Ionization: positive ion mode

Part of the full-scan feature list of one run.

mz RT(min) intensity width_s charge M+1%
159.974 4.73 1.2e1 2 - -
479.133 4.75 2.8e1 3 - -
340.083 4.75 1.6e1 5 - -
153.011 4.75 5.1e0 3 - -
577.166 4.78 2.7e1 4 - -
677.215 4.79 1.2e1 3 - -
597.157 4.80 3.0e0 4 - -
596.169 4.82 1.3e1 3 - -
110.020 4.83 1.7e1 10 - -
624.298 4.83 1.5e1 6 - -
817.232 4.84 1.3e1 4 - -
165.055 4.85 1.4e1 3 - -
823.224 4.85 2.5e1 4 - -
828.183 4.85 2.0e1 3 - -
624.287 4.85 1.7e1 5 - -
429.078 4.85 1.5e1 4 - -
797.676 4.86 1.6e1 3 - -
1594.350 4.87 2.9e1 2 - -
648.090 4.87 2.6e1 4 - -
648.102 4.88 2.5e1 5 - -
649.086 4.88 1.8e1 3 - -
649.099 4.89 1.9e1 5 - -
236.940 4.89 8.1e0 6 - -
946.312 4.90 2.0e1 3 - -
141.963 4.92 3.4e1 8 - -
112.019 4.92 2.2e1 10 - -
171.999 4.92 1.1e1 6 - -
143.964 4.93 8.2e0 5 - -
581.154 4.95 2.1e1 3 - -
145.932 4.95 1.2e1 4 - -
142.973 4.95 4.1e0 5 - -
567.184 4.96 3.2e1 3 - -
595.167 4.96 3.1e1 5 - -
579.174 4.96 1.7e1 4 - -
273.169 4.96 1.3e1 3 - -
158.006 4.97 1.7e1 7 - -
582.165 4.97 6.1e0 5 - -
111.990 4.98 1.5e1 3 - -
149.959 4.98 6.1e0 4 - -
977.332 4.99 1.0e1 6 - -
177.053 4.99 8.1e0 5 - -
115.965 5.00 1.0e1 5 - -
130.005 5.00 5.1e0 5 - -
186.962 5.01 3.3e1 6 - -
141.960 5.01 3.1e1 4 - -
183.199 5.01 5.1e0 3 - -
546.139 5.01 1.1e1 4 - -
511.245 5.01 8.1e0 3 - -
493.148 5.03 2.1e1 3 - -
159.969 5.03 1.1e1 4 - -
112.959 5.03 7.1e0 8 - -
102.085 5.07 4.1e0 6 - -
100.509 5.07 1.1e1 7 - -
114.980 5.09 9.2e0 4 - -
126.959 5.09 5.1e0 5 - -
447.187 5.10 1.8e1 4 - -
317.039 5.12 3.7e1 5 - -
142.971 5.12 4.1e0 5 - -
114.973 5.12 1.0e1 3 - -
111.986 5.13 2.2e1 6 - -
112.015 5.13 1.9e1 4 1 16
787.214 5.14 2.8e1 3 - -
102.095 5.14 1.0e1 5 - -
130.008 5.16 7.4e0 7 - -
241.889 5.16 7.1e0 4 - -
639.205 5.17 3.5e1 4 - -
258.885 5.17 7.1e0 6 - -
100.015 5.17 4.1e0 4 - -
182.192 5.18 7.1e0 4 - -
113.017 5.18 3.0e0 6 - -
477.305 5.19 1.7e1 2 - -
112.020 5.19 1.6e1 6 - -
186.962 5.20 3.7e1 8 - -
551.228 5.20 4.1e0 4 - -
158.004 5.21 1.9e1 9 - -
357.151 5.21 1.1e1 3 - -
159.970 5.22 7.5e0 4 - -
115.965 5.23 1.4e1 8 - -
110.021 5.23 1.3e1 14 - -
105.036 5.23 2.3e1 3 - -
123.045 5.23 9.1e0 4 - -
156.972 5.25 1.0e1 4 - -
114.973 5.26 9.1e0 4 - -
145.935 5.27 1.0e1 9 - -
875.198 5.27 8.1e0 2 - -
857.203 5.27 8.1e0 4 - -
771.240 5.28 1.6e1 7 - -
169.985 5.28 1.3e1 6 - -
830.190 5.29 1.9e1 4 - -
988.301 5.29 3.0e1 4 - -
590.087 5.30 1.8e1 3 - -
708.098 5.30 1.5e1 3 - -
515.146 5.31 1.2e1 6 - -
1008.164 5.31 8.1e0 5 - -
139.993 5.32 6.1e0 2 - -
117.941 5.34 8.1e0 5 - -
195.139 5.35 1.6e1 4 - -
393.191 5.35 7.1e0 4 - -
151.040 5.35 4.1e0 4 - -
993.302 5.36 5.1e0 5 - -
156.972 5.37 1.3e1 3 - -
102.019 5.37 6.5e0 3 - -
141.966 5.38 3.5e1 4 - -
112.958 5.38 9.9e0 5 - -
140.985 5.38 5.1e0 5 - -
169.979 5.39 1.2e1 3 - -
115.969 5.40 1.3e1 3 - -
114.974 5.40 1.0e1 11 - -
113.013 5.40 4.1e0 6 - -
297.086 5.40 3.0e0 4 - -
112.018 5.41 1.9e1 8 - -
142.960 5.41 4.1e0 4 - -
111.985 5.42 1.4e1 7 - -
843.263 5.42 3.0e0 5 - -
110.019 5.44 1.5e1 8 - -
137.989 5.44 3.9e0 4 - -
171.996 5.45 9.1e0 3 - -
102.013 5.45 7.1e0 2 - -
659.208 5.46 3.4e1 3 1 47
154.996 5.46 1.3e1 4 - -
392.255 5.46 1.0e1 4 - -
787.267 5.46 2.0e0 3 - -
145.933 5.48 8.1e0 4 - -
900.277 5.49 2.0e0 4 - -
744.231 5.50 3.7e1 4 - -
331.083 5.50 3.8e1 2 - -
479.124 5.50 5.1e0 4 - -
112.518 5.50 5.0e0 6 - -
759.223 5.52 3.1e1 3 - -
111.990 5.53 1.2e1 4 - -
115.961 5.53 9.6e0 7 - -
139.025 5.56 5.1e0 7 - -
801.232 5.56 3.6e1 3 - -
139.990 5.56 1.3e1 4 - -
143.963 5.56 8.1e0 4 - -
433.250 5.57 1.0e1 6 - -
100.510 5.59 8.1e0 5 - -
141.961 5.60 3.6e1 7 - -
159.969 5.60 1.4e1 4 - -
112.963 5.60 1.2e1 8 - -
741.215 5.60 1.0e1 4 - -
804.324 5.60 9.1e0 5 - -
149.955 5.61 7.1e0 3 - -
182.970 5.61 7.4e0 4 - -
720.230 5.62 2.6e1 4 - -
112.020 5.62 2.0e1 7 - -
100.514 5.62 8.2e0 4 - -
468.237 5.63 2.6e1 4 - -
115.965 5.67 1.8e1 4 - -
100.510 5.67 1.5e1 5 - -
567.177 5.68 3.8e1 4 - -
159.968 5.68 1.2e1 7 - -
111.985 5.70 2.2e1 6 - -
158.011 5.70 1.2e1 7 - -
110.020 5.72 1.8e1 10 - -
156.968 5.72 7.1e0 6 - -
285.177 5.72 1.1e1 3 - -
771.221 5.74 2.9e1 4 1 50
128.954 5.75 3.6e1 4 - -
145.933 5.75 1.2e1 7 - -
182.985 5.75 7.5e0 4 - -
114.975 5.77 8.4e0 6 - -
100.510 5.80 1.2e1 5 - -
139.985 5.81 7.3e0 4 - -
159.968 5.83 1.5e1 4 - -
468.239 5.83 1.2e1 5 - -
112.520 5.88 6.4e0 3 - -
156.971 5.89 1.4e1 9 - -
171.995 5.89 1.1e1 4 - -
111.986 5.90 2.1e1 17 - -
358.145 5.92 2.0e1 5 - -
703.255 5.93 8.1e0 5 - -
689.207 5.94 1.3e1 3 - -
1462.098 5.94 3.1e1 4 - -
154.995 5.97 1.3e1 7 - -
130.011 5.98 1.1e1 4 - -
102.009 5.99 7.1e0 2 - -
111.524 6.00 8.1e0 4 - -
125.964 6.00 3.0e0 4 - -
139.985 6.00 7.1e0 5 - -
117.960 6.01 8.5e0 6 - -
145.934 6.02 1.2e1 12 - -
110.020 6.03 1.9e1 12 - -
114.975 6.03 1.0e1 14 - -
159.974 6.03 1.0e1 7 - -
353.096 6.04 1.9e1 3 - -
115.967 6.04 1.4e1 10 - -
171.998 6.04 1.2e1 8 - -
111.519 6.08 7.1e0 4 - -
112.016 6.09 2.2e1 4 - -
741.226 6.09 3.0e0 5 - -
158.003 6.10 1.7e1 6 - -
110.021 6.11 1.7e1 10 - -
629.142 6.11 2.5e1 4 - -
130.011 6.11 1.0e1 3 - -
141.963 6.12 3.7e1 10 - -
139.989 6.14 1.3e1 4 - -
112.962 6.16 1.1e1 8 - -
112.019 6.16 2.4e1 30 - -
182.959 6.16 7.1e0 4 - -
